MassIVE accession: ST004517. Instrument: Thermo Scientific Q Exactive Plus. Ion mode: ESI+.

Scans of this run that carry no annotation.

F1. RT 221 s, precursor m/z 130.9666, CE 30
61.679:100 62.904:96 77.638:81 83.076:77 89.908:91 97.424:88

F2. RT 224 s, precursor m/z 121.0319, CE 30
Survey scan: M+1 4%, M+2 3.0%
52.104:89 57.090:75 57.863:80 71.816:94 87.002:90 87.015:100

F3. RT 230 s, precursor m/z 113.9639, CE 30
53.796:94 65.964:85 68.120:84 70.329:100

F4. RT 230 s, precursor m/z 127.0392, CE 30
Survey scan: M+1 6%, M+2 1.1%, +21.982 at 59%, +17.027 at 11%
53.483:82 53.536:99 61.193:77 62.889:75 86.597:86 107.081:83 107.344:100 123.133:76 125.315:86

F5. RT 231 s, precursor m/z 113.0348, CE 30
50.294:37 51.240:38 60.210:38 61.837:32 70.054:100 73.244:33 97.426:60

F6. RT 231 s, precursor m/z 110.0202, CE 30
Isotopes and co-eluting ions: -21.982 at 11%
56.589:43 57.021:45 69.126:100 69.129:88 89.666:50 92.637:44 96.861:47

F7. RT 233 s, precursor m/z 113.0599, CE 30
52.779:88 57.210:79 73.152:100

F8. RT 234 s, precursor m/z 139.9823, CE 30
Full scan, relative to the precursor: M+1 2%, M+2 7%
73.737:14 80.945:24 101.284:17 116.966:100 139.982:43

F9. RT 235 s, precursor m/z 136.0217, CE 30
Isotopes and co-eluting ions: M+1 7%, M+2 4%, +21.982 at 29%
52.490:29 58.184:25 59.834:24 67.744:27 69.772:40 79.966:27 88.130:27 97.423:49 136.022:100

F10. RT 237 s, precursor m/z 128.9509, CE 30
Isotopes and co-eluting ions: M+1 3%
55.451:29 59.574:26 61.471:24 68.829:100 89.001:27 97.212:29 97.424:57 100.746:27 114.829:28

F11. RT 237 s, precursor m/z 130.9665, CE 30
56.983:86 60.088:91 88.126:97 116.125:100

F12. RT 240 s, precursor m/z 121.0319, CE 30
56.660:93 64.118:92 81.691:100 102.689:92

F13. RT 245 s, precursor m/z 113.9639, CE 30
79.313:96 84.885:100 94.288:96

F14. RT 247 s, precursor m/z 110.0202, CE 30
64.643:66 68.435:67 96.509:59 97.427:100 104.678:63

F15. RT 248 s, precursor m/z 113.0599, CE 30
57.181:81 72.157:87 72.830:100

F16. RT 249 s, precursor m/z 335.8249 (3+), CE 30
70.029:16 70.066:17 72.081:100 84.081:12 127.050:11 227.140:16 255.134:17 288.203:12 459.201:15 818.348:11

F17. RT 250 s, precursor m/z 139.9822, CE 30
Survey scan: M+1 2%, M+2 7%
78.957:21 84.023:25 116.966:100 139.982:64

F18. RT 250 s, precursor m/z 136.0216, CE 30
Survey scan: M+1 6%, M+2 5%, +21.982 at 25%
50.988:31 69.771:70 97.426:34 104.260:38 136.021:100

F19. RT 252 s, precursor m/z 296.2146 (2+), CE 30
72.081:13 87.044:5 98.096:16 113.060:6 116.071:19 158.118:25 238.172:5 296.215:100 434.311:28 435.313:8

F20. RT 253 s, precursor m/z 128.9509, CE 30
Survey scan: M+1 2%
51.132:32 54.790:31 55.618:36 65.949:35 66.429:38 68.829:100 68.839:29 84.163:31 97.427:54

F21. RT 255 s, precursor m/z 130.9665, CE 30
58.534:85 73.842:96 85.744:85 92.113:85 97.425:85 109.360:99 114.854:87 115.681:100

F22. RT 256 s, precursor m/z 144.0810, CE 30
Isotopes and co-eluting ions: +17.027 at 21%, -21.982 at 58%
81.070:20 98.060:17 116.972:16 132.094:9 144.081:100

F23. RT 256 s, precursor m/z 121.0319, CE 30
59.227:93 71.856:99 85.866:100

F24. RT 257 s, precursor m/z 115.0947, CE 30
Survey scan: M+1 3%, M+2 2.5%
54.411:27 59.979:30 64.071:36 67.952:30 69.106:100 97.425:71

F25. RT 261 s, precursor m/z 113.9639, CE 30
51.515:64 71.412:85 97.427:100 106.578:73

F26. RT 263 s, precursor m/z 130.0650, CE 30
50.203:13 50.263:12 50.573:14 68.118:100 78.357:17 97.427:38

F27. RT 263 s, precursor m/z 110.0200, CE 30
56.908:49 57.448:48 66.872:55 68.799:100 68.802:85 97.424:85

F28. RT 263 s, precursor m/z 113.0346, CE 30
59.287:80 84.114:100

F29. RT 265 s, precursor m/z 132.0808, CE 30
52.326:68 56.363:72 63.136:73 68.247:76 70.602:90 86.096:100 99.194:79 106.332:83 110.756:77 126.230:78

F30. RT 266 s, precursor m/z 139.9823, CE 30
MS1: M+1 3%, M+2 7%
51.543:28 67.789:35 69.707:28 116.966:87 139.982:100

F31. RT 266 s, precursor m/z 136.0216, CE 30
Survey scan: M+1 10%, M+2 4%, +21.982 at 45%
52.143:42 60.724:39 65.662:32 69.773:90 78.540:34 95.776:36 128.044:40 136.021:100

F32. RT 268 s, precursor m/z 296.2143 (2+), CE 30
72.081:12 87.044:5 98.096:17 113.060:6 116.071:22 158.118:24 238.172:5 296.214:100 434.311:32 435.315:5

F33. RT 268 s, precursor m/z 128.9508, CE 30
92.718:100 103.048:100 107.766:91

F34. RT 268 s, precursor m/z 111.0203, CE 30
68.415:100 68.419:88 89.852:30 94.845:35 97.426:55 102.416:29 102.785:28 105.900:32

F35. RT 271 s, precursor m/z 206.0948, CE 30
119.068:6 133.084:4 145.084:11 146.060:15 147.063:54 160.095:7 171.063:4 178.050:7 188.071:4 189.074:100

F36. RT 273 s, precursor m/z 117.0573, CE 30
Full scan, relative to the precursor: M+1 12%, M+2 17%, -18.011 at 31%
58.273:62 59.047:64 70.512:72 80.402:75 95.304:69 97.425:100

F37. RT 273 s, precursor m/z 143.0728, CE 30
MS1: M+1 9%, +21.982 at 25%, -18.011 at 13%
84.878:34 94.071:36 120.024:50 143.073:100

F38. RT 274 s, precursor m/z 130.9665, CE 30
56.379:86 68.020:75 72.573:76 76.822:79 76.827:96 78.245:100 91.350:76 112.943:82

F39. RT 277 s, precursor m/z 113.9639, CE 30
59.922:9 67.785:100 97.427:44

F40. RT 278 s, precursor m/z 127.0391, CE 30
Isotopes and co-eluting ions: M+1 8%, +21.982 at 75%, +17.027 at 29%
61.709:53 63.957:53 69.558:46 69.561:100 91.309:51 97.423:79 122.887:46

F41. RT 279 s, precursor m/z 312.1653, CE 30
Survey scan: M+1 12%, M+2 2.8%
70.066:34 84.045:28 87.044:33 89.060:23 103.039:42 130.050:42 221.103:28 267.108:41 295.136:24 312.165:100

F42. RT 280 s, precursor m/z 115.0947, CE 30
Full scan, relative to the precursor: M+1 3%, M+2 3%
60.167:99 107.967:100 113.119:86

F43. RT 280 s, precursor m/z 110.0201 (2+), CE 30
68.344:100 69.455:24 95.406:26 97.427:54

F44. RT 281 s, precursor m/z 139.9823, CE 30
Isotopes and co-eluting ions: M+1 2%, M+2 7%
68.885:68 80.945:22 116.966:100 139.983:66

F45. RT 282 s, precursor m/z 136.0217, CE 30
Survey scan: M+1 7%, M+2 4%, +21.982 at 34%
69.770:59 69.773:83 81.488:50 85.217:52 97.426:80 97.649:49 101.975:59 110.797:48 130.995:52 136.022:100

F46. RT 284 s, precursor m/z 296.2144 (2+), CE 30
72.081:12 88.076:5 98.096:15 113.060:6 116.071:21 158.118:24 238.172:5 296.214:100 434.311:30 435.314:7

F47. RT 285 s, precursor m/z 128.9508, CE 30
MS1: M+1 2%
53.728:71 54.763:79 70.604:95 79.944:81 89.175:78 114.784:100

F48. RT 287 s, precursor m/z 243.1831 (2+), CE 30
62.061:17 81.070:10 84.081:9 86.097:6 102.091:100 123.117:26 243.183:54 302.196:42 303.199:8 424.305:6

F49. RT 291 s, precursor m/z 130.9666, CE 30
53.492:76 54.964:77 55.337:87 55.597:73 56.453:70 71.001:100 90.091:75

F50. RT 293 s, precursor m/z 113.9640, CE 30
72.955:100 75.086:72 75.573:67 79.389:69 87.078:68 105.249:70

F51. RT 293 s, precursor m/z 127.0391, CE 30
59.183:20 62.486:23 68.412:100 71.954:19 72.994:18 85.220:18 97.422:35 97.428:24 101.664:19

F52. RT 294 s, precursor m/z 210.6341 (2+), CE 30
72.081:15 122.096:17 141.102:9 150.091:8 156.115:18 164.629:100 165.130:18 167.118:8 187.631:36 188.133:9

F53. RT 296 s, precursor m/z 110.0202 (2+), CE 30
59.243:54 68.957:98 80.865:63 97.427:100 205.786:55 211.296:61

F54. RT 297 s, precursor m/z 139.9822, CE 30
97.105:46 116.966:96 121.962:37 139.982:100

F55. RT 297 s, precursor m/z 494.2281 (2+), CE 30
72.081:100 86.097:23 436.179:15 463.206:13 471.719:42 472.220:17 485.716:81 486.216:41 486.716:10 494.229:74

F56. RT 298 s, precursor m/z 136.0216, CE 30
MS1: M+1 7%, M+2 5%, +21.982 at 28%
64.322:25 70.032:45 97.304:29 97.426:31 133.273:30 136.022:100

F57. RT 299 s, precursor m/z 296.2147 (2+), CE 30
72.081:13 98.096:17 103.039:9 113.060:6 116.071:23 158.118:26 238.173:6 296.215:100 434.311:29 435.315:7

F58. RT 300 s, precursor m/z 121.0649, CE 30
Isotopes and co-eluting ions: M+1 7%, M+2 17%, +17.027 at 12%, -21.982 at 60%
61.593:86 104.926:100 111.873:98

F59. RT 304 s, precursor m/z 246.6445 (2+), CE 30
177.636:29 182.629:10 183.121:12 191.634:100 192.136:21 200.639:53 201.140:15 214.636:59 215.139:15 223.642:26

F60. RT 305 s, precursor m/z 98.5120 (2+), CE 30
55.055:20 57.935:22 69.075:11 70.066:16 72.938:12 79.054:26 81.070:100 87.004:27 88.004:15 113.964:24
